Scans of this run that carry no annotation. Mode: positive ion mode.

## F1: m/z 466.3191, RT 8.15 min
(466.318,100)
(464.382,2)
(464.302,3)
(463.351,6)
(415.256,4)
(343.311,2)
(320.262,3)
(314.243,2)
(308.122,3)
(300.064,3)
(289.215,3)
(289.151,2)
(275.034,2)
(264.082,3)
(253.196,2)
(251.184,3)
(247.046,2)
(237.116,2)
(209.154,3)
(209.120,3)
(205.166,3)
(188.100,3)
(185.139,2)
(179.106,2)
(161.134,3)
(149.108,2)
(147.117,3)
(133.085,3)
(127.078,3)
(125.058,2)
(123.111,3)
(113.093,3)
(109.098,3)
(99.114,2)
(99.079,2)
(89.059,6)

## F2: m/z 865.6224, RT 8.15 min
(865.624,100)
(864.041,4)
(863.586,6)
(863.542,3)
(863.048,1)
(862.844,1)
(862.757,1)
(862.554,3)
(862.044,4)
(861.730,1)
(861.673,1)
(861.545,3)
(795.541,1)
(793.567,1)
(700.410,1)
(675.440,1)
(489.411,1)
(400.429,1)
(393.220,1)
(357.205,1)
(335.224,1)
(313.273,1)
(309.277,1)
(307.260,1)
(304.231,1)
(267.115,1)
(239.135,1)
(227.126,1)
(213.147,1)
(209.116,1)
(184.076,1)
(179.102,1)
(133.084,1)
(89.061,1)

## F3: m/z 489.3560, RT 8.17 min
(489.351,83)
(487.342,11)
(486.317,6)
(459.276,6)
(455.388,7)
(423.150,8)
(397.217,8)
(388.194,7)
(383.281,10)
(375.283,6)
(375.235,6)
(371.214,7)
(341.120,7)
(321.059,7)
(291.062,6)
(264.122,6)
(259.162,9)
(249.068,8)
(235.133,14)
(234.116,6)
(233.112,100)
(231.174,9)
(221.146,7)
(220.983,10)
(209.116,9)
(201.166,9)
(193.185,6)
(192.951,8)
(173.104,7)
(169.124,14)
(163.161,9)
(137.134,7)
(135.114,6)
(117.089,8)
(101.059,6)
(81.068,6)

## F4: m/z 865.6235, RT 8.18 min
(865.622,100)
(864.048,3)
(863.696,1)
(863.565,4)
(863.153,1)
(863.045,2)
(862.675,2)
(862.552,3)
(862.234,1)
(862.049,2)
(861.855,1)
(861.685,1)
(861.548,2)
(820.758,1)
(781.959,1)
(699.432,1)
(698.461,1)
(610.473,1)
(540.730,1)
(479.778,1)
(327.137,1)
(325.277,1)
(311.285,1)
(310.252,1)
(309.272,1)
(303.186,1)
(301.162,1)
(184.071,1)
(171.102,1)
(148.088,1)
(138.025,1)
(133.086,1)
(115.075,1)

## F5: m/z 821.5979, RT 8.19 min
(821.595,100)
(820.017,3)
(819.643,1)
(819.525,4)
(819.401,1)
(819.019,2)
(818.678,1)
(818.628,2)
(818.518,4)
(818.048,1)
(817.999,2)
(817.652,3)
(817.529,2)
(809.758,1)
(805.492,1)
(473.268,1)
(309.276,2)
(215.128,1)
(185.074,1)
(184.072,4)
(89.058,1)

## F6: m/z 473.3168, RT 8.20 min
(473.318,100)
(471.368,16)
(466.754,6)
(462.285,5)
(456.413,6)
(437.337,5)
(429.309,5)
(419.256,9)
(418.266,19)
(417.260,31)
(401.225,6)
(398.188,7)
(362.195,23)
(361.194,86)
(348.803,5)
(331.201,8)
(306.134,23)
(305.126,64)
(290.295,5)
(256.236,5)
(250.072,5)
(249.068,64)
(238.959,6)
(227.119,5)
(221.086,5)
(219.160,5)
(193.138,7)
(191.172,7)
(173.100,5)
(161.130,6)
(157.097,12)
(155.028,6)
(151.090,5)
(149.095,5)
(134.101,7)
(95.083,9)

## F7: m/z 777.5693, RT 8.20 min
(777.570,100)
(775.994,7)
(775.647,1)
(775.574,3)
(775.490,8)
(775.395,1)
(774.987,2)
(774.630,2)
(774.574,2)
(774.488,3)
(773.988,2)
(773.654,1)
(773.622,1)
(773.497,3)
(745.995,1)
(742.457,1)
(592.384,1)
(521.282,1)
(489.272,1)
(484.378,1)
(433.293,1)
(393.201,1)
(311.299,1)
(309.277,1)
(307.858,1)
(283.256,2)
(215.145,1)
(215.125,1)
(184.071,4)
(181.161,1)
(171.095,1)
(161.145,1)
(157.119,1)
(117.091,1)
(97.100,1)
(89.058,1)

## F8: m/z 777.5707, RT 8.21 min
(777.571,100)
(775.998,3)
(775.499,4)
(774.987,2)
(774.636,1)
(774.517,1)
(774.008,1)
(773.610,2)
(773.524,1)
(773.483,2)
(758.809,1)
(311.294,1)
(309.280,1)
(271.065,1)
(215.128,1)
(184.071,2)
(135.079,1)
(89.058,1)

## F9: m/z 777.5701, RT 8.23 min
(777.570,100)
(776.000,5)
(775.633,1)
(775.500,7)
(774.991,4)
(774.629,1)
(774.488,3)
(773.989,2)
(773.647,1)
(773.597,2)
(773.496,2)
(748.954,1)
(744.471,1)
(593.340,1)
(437.336,1)
(351.194,1)
(339.246,1)
(313.165,1)
(309.274,1)
(307.263,1)
(285.216,1)
(239.161,1)
(233.171,1)
(233.118,1)
(222.141,1)
(199.136,1)
(185.077,1)
(184.071,3)
(177.112,1)
(175.135,1)
(161.134,1)
(133.089,1)
(121.104,1)
(117.093,1)

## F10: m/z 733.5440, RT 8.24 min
(733.544,100)
(731.975,2)
(731.582,1)
(731.472,24)
(731.026,1)
(730.971,1)
(730.466,2)
(729.967,1)
(729.583,1)
(729.466,1)
(544.373,1)
(543.383,1)
(505.353,1)
(339.326,1)
(311.290,1)
(283.262,1)
(249.107,2)
(175.134,1)
(171.102,1)
(137.107,1)

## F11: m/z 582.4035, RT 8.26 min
(582.403,100)
(580.435,2)
(579.929,1)
(579.410,3)
(579.354,2)
(578.639,1)
(571.408,2)
(563.363,1)
(558.002,2)
(519.195,1)
(518.868,1)
(504.848,1)
(347.282,1)
(329.072,1)
(283.262,1)
(272.703,1)
(240.151,1)
(235.085,1)
(214.156,2)
(198.232,1)
(177.109,1)
(174.146,1)
(173.154,2)
(99.042,1)

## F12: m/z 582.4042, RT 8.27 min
(582.402,100)
(580.449,2)
(579.924,2)
(579.432,1)
(579.398,1)
(573.496,1)
(566.525,1)
(564.487,1)
(558.020,2)
(555.847,1)
(331.243,1)
(311.263,1)
(301.223,1)
(282.283,1)
(272.197,2)
(244.178,1)
(232.193,1)
(221.146,1)
(221.118,1)
(214.153,3)
(214.128,1)
(185.132,2)
(173.150,1)
(117.091,2)
(115.111,2)
(83.082,1)
(81.032,1)

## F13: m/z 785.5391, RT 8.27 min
(785.537,100)
(784.018,2)
(783.586,3)
(783.522,5)
(782.996,2)
(782.602,2)
(782.553,3)
(782.497,7)
(782.442,2)
(781.997,2)
(781.593,2)
(781.492,2)
(767.510,1)
(766.420,1)
(753.474,1)
(731.650,1)
(726.128,1)
(707.424,1)
(570.427,1)
(485.281,1)
(483.357,1)
(440.347,1)
(345.196,1)
(311.299,1)
(309.278,2)
(292.198,1)
(283.268,1)
(273.178,1)
(246.200,1)
(184.071,25)
(171.104,1)
(124.998,2)

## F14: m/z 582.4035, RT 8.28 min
(582.403,100)
(580.869,1)
(580.424,2)
(579.922,2)
(579.879,1)
(579.416,1)
(579.385,1)
(574.131,1)
(558.005,1)
(461.153,1)
(458.773,1)
(434.327,1)
(395.375,1)
(283.272,1)
(282.279,1)
(272.197,2)
(262.267,1)
(243.182,1)
(214.156,3)
(211.096,1)
(207.114,1)
(185.136,1)
(173.153,1)
(133.085,1)
(123.115,1)
(117.089,1)
(115.110,3)
(81.030,2)

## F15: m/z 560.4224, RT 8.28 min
(560.420,7)
(558.437,21)
(558.343,5)
(557.437,43)
(557.388,12)
(535.276,6)
(437.229,6)
(367.273,6)
(349.260,12)
(347.266,5)
(309.225,6)
(307.186,14)
(291.219,7)
(283.962,5)
(283.276,6)
(282.279,29)
(281.292,51)
(247.191,5)
(243.175,5)
(233.176,31)
(231.190,5)
(183.059,5)
(175.132,71)
(174.159,6)
(173.154,49)
(173.123,5)
(159.144,5)
(135.104,4)
(125.091,4)
(118.092,6)
(117.091,100)
(115.111,59)
(115.069,6)
(108.087,9)
(107.082,6)
(77.060,10)

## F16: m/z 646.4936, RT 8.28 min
(646.495,100)
(644.949,2)
(644.415,4)
(643.432,4)
(283.255,2)
(264.265,1)
(227.199,2)
(133.095,1)
(119.087,2)

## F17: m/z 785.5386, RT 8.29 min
(785.537,100)
(783.983,2)
(783.656,2)
(783.606,2)
(783.529,9)
(783.486,5)
(782.997,12)
(782.612,2)
(782.573,3)
(782.513,6)
(781.998,3)
(781.548,4)
(781.500,3)
(776.524,2)
(745.507,2)
(706.460,2)
(627.926,2)
(503.290,2)
(493.310,2)
(485.302,2)
(483.266,2)
(449.303,2)
(311.293,5)
(309.279,2)
(299.198,2)
(279.233,2)
(248.198,2)
(217.100,2)
(199.135,2)
(199.113,2)
(187.131,2)
(185.073,6)
(184.072,45)
(161.093,2)
(121.101,2)
(89.059,2)

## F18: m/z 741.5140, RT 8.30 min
(741.513,100)
(739.964,2)
(739.569,2)
(739.520,3)
(739.469,6)
(738.967,3)
(738.607,1)
(738.467,5)
(737.502,3)
(733.968,1)
(724.474,2)
(721.517,1)
(721.402,1)
(603.338,1)
(579.426,1)
(553.407,1)
(519.358,2)
(483.376,2)
(457.249,2)
(411.307,1)
(369.215,1)
(351.320,1)
(331.221,1)
(322.238,1)
(311.299,2)
(283.261,2)
(261.229,1)
(250.148,1)
(227.122,1)
(217.104,1)
(215.125,2)
(213.100,1)
(191.108,1)
(183.147,2)
(133.096,1)
(125.090,1)

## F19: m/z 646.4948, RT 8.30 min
(646.493,100)
(644.912,6)
(644.504,3)
(643.923,6)
(643.477,9)
(643.404,7)
(642.469,2)
(626.359,2)
(470.392,2)
(451.443,2)
(451.368,2)
(439.391,2)
(393.216,3)
(321.181,2)
(319.191,2)
(303.279,2)
(299.031,2)
(296.151,2)
(288.273,2)
(283.157,2)
(281.242,2)
(277.300,2)
(277.145,2)
(245.179,2)
(205.114,2)
(199.127,2)
(196.118,2)
(193.192,2)
(193.048,2)
(187.142,2)
(184.133,2)
(179.109,2)
(151.111,4)
(147.114,3)
(133.092,2)
(127.114,2)

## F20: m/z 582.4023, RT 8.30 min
(582.406,100)
(580.579,2)
(580.495,3)
(580.422,4)
(579.923,2)
(579.475,3)
(579.427,3)
(579.386,2)
(579.283,1)
(565.438,1)
(559.390,1)
(559.016,1)
(558.008,2)
(476.012,1)
(413.977,2)
(359.264,1)
(332.087,1)
(327.201,1)
(288.926,1)
(283.250,2)
(282.270,1)
(243.172,1)
(231.196,2)
(214.154,2)
(189.072,1)
(185.134,3)
(177.115,2)
(176.105,1)
(173.150,1)
(169.194,1)
(133.092,3)
(115.111,2)
(89.061,3)

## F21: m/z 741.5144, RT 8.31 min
(741.513,100)
(739.971,4)
(739.783,4)
(739.579,4)
(739.472,10)
(738.972,10)
(738.537,4)
(738.470,9)
(738.109,3)
(737.532,5)
(737.478,4)
(729.481,3)
(722.471,2)
(705.591,2)
(655.453,2)
(589.398,2)
(572.331,3)
(533.346,2)
(483.386,2)
(435.329,3)
(411.357,2)
(323.249,3)
(311.292,2)
(309.273,5)
(298.249,2)
(284.296,3)
(283.266,3)
(282.280,2)
(261.186,2)
(227.133,3)
(211.144,2)
(165.090,3)
(154.139,2)
(133.101,5)

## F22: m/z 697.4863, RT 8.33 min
(697.486,100)
(695.943,1)
(695.502,4)
(695.442,7)
(694.952,5)
(694.553,1)
(694.445,7)
(693.427,1)
(653.935,1)
(640.573,1)
(635.899,1)
(635.432,1)
(612.365,1)
(578.889,1)
(443.220,2)
(441.238,2)
(425.246,2)
(417.238,1)
(365.982,2)
(353.132,2)
(343.258,1)
(328.182,1)
(312.300,2)
(312.282,2)
(312.231,1)
(309.273,2)
(279.237,1)
(275.184,1)
(265.260,1)
(233.133,1)
(228.131,1)
(226.108,1)
(197.079,1)
(169.117,1)
(133.104,2)
(95.052,1)

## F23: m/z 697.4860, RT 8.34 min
(697.487,100)
(695.944,3)
(695.775,3)
(695.511,9)
(695.453,17)
(694.962,3)
(694.527,5)
(694.454,9)
(693.925,3)
(693.510,3)
(693.437,3)
(681.502,2)
(676.469,2)
(654.429,3)
(630.388,4)
(479.475,2)
(473.276,3)
(443.769,3)
(435.202,3)
(426.773,3)
(403.252,2)
(365.182,2)
(359.213,2)
(353.136,3)
(321.242,2)
(283.274,3)
(282.280,2)
(269.186,3)
(256.182,2)
(239.088,3)
(230.024,3)
(215.132,3)
(213.120,3)
(163.109,2)
(150.092,3)
(87.053,3)

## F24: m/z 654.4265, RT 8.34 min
(654.427,100)
(652.405,24)
(651.940,11)
(651.529,7)
(651.445,23)
(639.395,7)
(627.069,5)
(601.532,7)
(523.356,8)
(484.367,8)
(483.379,7)
(467.370,7)
(423.371,10)
(409.341,9)
(399.239,12)
(385.217,7)
(382.236,6)
(381.225,6)
(372.282,5)
(340.298,5)
(325.291,6)
(310.278,6)
(309.272,6)
(284.269,6)
(278.222,5)
(276.219,5)
(247.217,6)
(245.140,5)
(238.140,5)
(233.146,6)
(227.200,20)
(193.163,5)
(187.120,6)
(179.178,5)
(161.133,6)
(141.091,7)

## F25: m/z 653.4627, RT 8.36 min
(653.459,100)
(651.915,9)
(651.446,18)
(650.961,3)
(650.922,3)
(650.472,10)
(650.423,10)
(637.474,8)
(601.517,3)
(599.447,3)
(495.416,4)
(484.371,3)
(483.365,8)
(480.352,3)
(467.385,13)
(411.353,3)
(401.229,3)
(400.242,3)
(399.236,22)
(383.337,3)
(381.223,7)
(314.317,3)
(309.280,10)
(299.042,3)
(291.190,3)
(265.258,4)
(241.198,4)
(229.142,3)
(227.202,5)
(227.127,15)
(209.126,3)
(189.109,3)
(183.174,3)
(173.117,4)
(151.114,3)
(135.081,7)

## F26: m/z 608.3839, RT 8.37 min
(608.382,100)
(606.397,13)
(605.441,13)
(605.397,6)
(604.966,6)
(604.423,6)
(600.424,6)
(593.446,8)
(564.362,9)
(471.730,7)
(430.355,6)
(401.288,6)
(327.137,8)
(323.308,6)
(321.181,6)
(311.299,9)
(310.307,8)
(309.286,7)
(283.268,8)
(242.094,6)
(228.181,6)
(227.200,23)
(214.156,13)
(209.119,7)
(207.136,7)
(193.124,6)
(185.121,7)
(161.067,7)
(139.145,7)
(89.062,5)

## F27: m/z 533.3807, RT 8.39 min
(533.382,100)
(531.777,2)
(531.416,2)
(531.370,4)
(531.164,2)
(530.404,2)
(517.337,2)
(512.402,3)
(500.369,3)
(499.410,2)
(495.300,2)
(473.321,2)
(467.122,2)
(391.166,2)
(390.236,2)
(353.351,2)
(342.298,2)
(311.256,2)
(300.227,2)
(283.222,2)
(278.240,2)
(271.147,2)
(255.117,2)
(251.128,2)
(235.147,2)
(181.116,2)
(179.105,3)
(177.104,3)
(176.139,2)
(175.110,3)
(157.082,2)
(146.105,2)
(135.079,2)
(125.052,2)
(119.087,2)
(99.114,2)

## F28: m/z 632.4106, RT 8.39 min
(632.410,100)
(630.465,5)
(630.414,11)
(629.936,7)
(629.506,8)
(629.438,10)
(629.403,10)
(629.340,5)
(628.930,5)
(628.882,6)
(627.985,4)
(612.619,5)
(509.346,4)
(480.237,4)
(446.349,4)
(429.375,6)
(423.336,5)
(419.236,4)
(401.290,4)
(359.239,5)
(341.281,4)
(328.328,5)
(300.061,4)
(283.260,7)
(261.128,9)
(247.239,4)
(227.199,6)
(217.107,4)
(164.113,4)
(153.128,4)
(151.069,4)
(150.102,4)
(125.095,6)
(117.088,5)
(107.082,11)
(99.076,4)

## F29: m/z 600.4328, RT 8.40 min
(600.426,26)
(598.456,18)
(598.410,20)
(597.447,24)
(597.403,23)
(558.024,15)
(543.392,25)
(543.360,12)
(487.326,24)
(445.313,17)
(429.289,29)
(427.309,13)
(423.353,11)
(412.369,14)
(411.365,32)
(387.265,15)
(371.244,12)
(320.250,13)
(311.211,17)
(309.278,11)
(301.218,14)
(272.697,16)
(272.197,22)
(243.178,49)
(231.192,41)
(227.198,46)
(214.153,100)
(185.132,32)
(185.085,11)
(175.134,20)
(174.158,19)
(173.154,74)
(133.099,11)
(117.088,48)
(115.111,69)
(81.030,72)

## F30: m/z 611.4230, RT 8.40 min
(611.422,100)
(609.584,2)
(609.484,6)
(609.437,8)
(609.401,6)
(609.333,2)
(608.960,3)
(608.923,5)
(608.877,6)
(608.447,5)
(608.418,5)
(608.373,5)
(605.962,1)
(526.234,2)
(487.318,2)
(473.296,1)
(427.360,4)
(411.360,5)
(389.745,2)
(339.321,2)
(319.140,3)
(309.275,3)
(277.176,1)
(272.197,2)
(265.145,2)
(243.185,2)
(227.198,6)
(214.154,3)
(201.157,2)
(185.135,3)
(173.145,1)
(132.076,2)
(115.110,4)
(115.052,1)

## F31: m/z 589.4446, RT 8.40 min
(587.881,17)
(587.376,61)
(586.867,77)
(586.440,9)
(586.363,100)
(586.043,19)
(558.010,16)
(513.195,8)
(474.256,8)
(455.996,11)
(343.242,7)
(310.305,16)
(309.324,18)
(309.271,12)
(292.226,7)
(291.220,23)
(283.266,9)
(282.277,12)
(281.291,12)
(233.174,29)
(232.184,7)
(231.193,12)
(227.198,20)
(227.120,8)
(221.136,8)
(217.091,9)
(177.112,9)
(175.131,37)
(173.152,40)
(171.138,8)
(155.108,7)
(141.087,7)
(117.090,94)
(116.134,7)
(115.110,58)
(99.082,8)

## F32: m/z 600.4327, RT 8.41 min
(600.433,12)
(598.889,8)
(598.488,8)
(598.400,7)
(597.454,9)
(597.429,7)
(597.388,7)
(558.008,7)
(488.329,7)
(487.315,7)
(445.315,9)
(429.284,23)
(428.304,9)
(427.300,9)
(423.365,10)
(371.242,15)
(369.255,7)
(313.198,7)
(289.233,8)
(272.194,38)
(243.177,56)
(233.173,12)
(232.196,19)
(231.194,48)
(227.205,13)
(215.160,8)
(214.155,95)
(185.132,100)
(175.134,16)
(174.154,15)
(173.152,89)
(117.091,39)
(116.117,7)
(115.110,78)
(101.095,8)
(81.031,82)

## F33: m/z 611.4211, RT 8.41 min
(611.422,100)
(609.912,1)
(609.439,3)
(609.391,2)
(608.943,2)
(608.890,3)
(608.732,1)
(608.433,2)
(608.387,2)
(577.421,1)
(567.482,1)
(423.357,1)
(411.347,1)
(367.230,1)
(330.244,1)
(301.722,1)
(243.177,1)
(233.153,1)
(227.199,4)
(214.154,2)
(173.157,1)
(117.086,1)
(115.110,3)
(81.071,1)
(81.029,2)

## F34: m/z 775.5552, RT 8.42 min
(775.552,100)
(773.999,8)
(773.687,3)
(773.636,3)
(773.533,15)
(773.417,2)
(773.010,7)
(772.803,2)
(772.567,7)
(772.504,11)
(772.011,8)
(771.520,9)
(761.584,3)
(757.504,3)
(691.476,2)
(621.438,4)
(608.444,3)
(584.895,2)
(551.334,2)
(519.350,3)
(463.252,2)
(343.176,2)
(340.327,5)
(339.332,3)
(325.277,2)
(311.294,2)
(304.193,2)
(293.195,2)
(259.170,2)
(220.122,2)
(186.123,2)
(184.074,11)
(175.132,5)
(117.088,4)

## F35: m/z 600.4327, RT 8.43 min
(545.398,4)
(543.388,4)
(503.354,4)
(487.316,4)
(485.356,6)
(445.309,5)
(429.285,6)
(427.303,4)
(411.363,5)
(387.272,6)
(372.247,4)
(371.237,9)
(347.277,8)
(330.238,8)
(317.179,4)
(301.218,14)
(291.214,4)
(289.242,7)
(272.199,10)
(243.176,26)
(233.176,8)
(231.195,21)
(227.196,8)
(214.154,100)
(185.134,40)
(175.130,14)
(174.156,12)
(173.154,57)
(117.089,19)
(116.114,5)
(115.111,59)
(101.097,8)
(81.032,48)

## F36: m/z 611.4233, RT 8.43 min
(611.423,100)
(609.442,3)
(609.383,1)
(608.474,2)
(608.368,1)
(607.917,1)
(607.706,1)
(594.426,1)
(564.395,1)
(561.899,1)
(411.350,1)
(309.285,1)
(301.217,1)
(283.258,1)
(243.169,1)
(231.201,1)
(227.202,3)
(214.156,2)
(191.170,1)
(185.137,1)
(173.152,2)
(115.112,1)

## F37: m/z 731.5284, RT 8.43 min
(731.527,100)
(729.973,1)
(729.552,5)
(729.510,6)
(729.415,2)
(728.977,4)
(728.488,3)
(727.950,2)
(719.480,1)
(701.947,1)
(699.424,1)
(685.442,1)
(675.665,1)
(611.383,1)
(564.343,1)
(481.430,1)
(467.964,1)
(419.221,3)
(408.157,1)
(401.234,1)
(340.334,1)
(339.331,2)
(338.239,1)
(321.243,1)
(311.298,2)
(309.274,1)
(295.220,1)
(259.203,1)
(232.116,1)
(224.127,1)
(199.132,2)
(153.092,1)
(141.092,1)
(135.119,2)
(133.088,2)
(118.098,1)

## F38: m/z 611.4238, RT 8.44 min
(611.424,100)
(609.451,3)
(608.943,1)
(608.474,1)
(608.428,1)
(608.385,1)
(607.899,1)
(600.930,1)
(423.365,1)
(272.194,1)
(243.179,2)
(214.153,2)
(185.132,1)
(175.132,1)
(173.154,1)
(115.112,2)
(81.031,1)

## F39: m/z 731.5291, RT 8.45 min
(731.528,100)
(729.976,3)
(729.784,2)
(729.515,16)
(729.486,13)
(728.997,7)
(728.792,2)
(728.487,9)
(728.018,3)
(727.511,2)
(723.972,2)
(712.209,2)
(591.405,2)
(556.431,2)
(437.334,2)
(401.228,2)
(379.207,2)
(367.352,3)
(363.898,2)
(311.291,6)
(309.275,3)
(303.249,3)
(293.208,4)
(247.241,2)
(245.225,2)
(209.115,2)
(196.162,3)
(158.152,2)
(143.106,3)
(133.091,3)
(117.093,2)

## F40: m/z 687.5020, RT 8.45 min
(687.501,100)
(685.936,2)
(685.756,1)
(685.542,1)
(685.483,9)
(685.369,1)
(684.968,2)
(684.515,1)
(684.446,3)
(683.948,1)
(671.461,1)
(668.435,1)
(667.526,1)
(649.791,1)
(615.391,1)
(543.658,1)
(433.228,1)
(411.364,1)
(375.211,1)
(357.223,1)
(341.293,1)
(311.294,1)
(309.280,1)
(308.226,1)
(269.214,1)
(250.263,1)
(213.113,1)
(177.115,1)
(139.109,1)
(133.085,1)
(130.099,1)
(107.087,1)
(90.062,1)
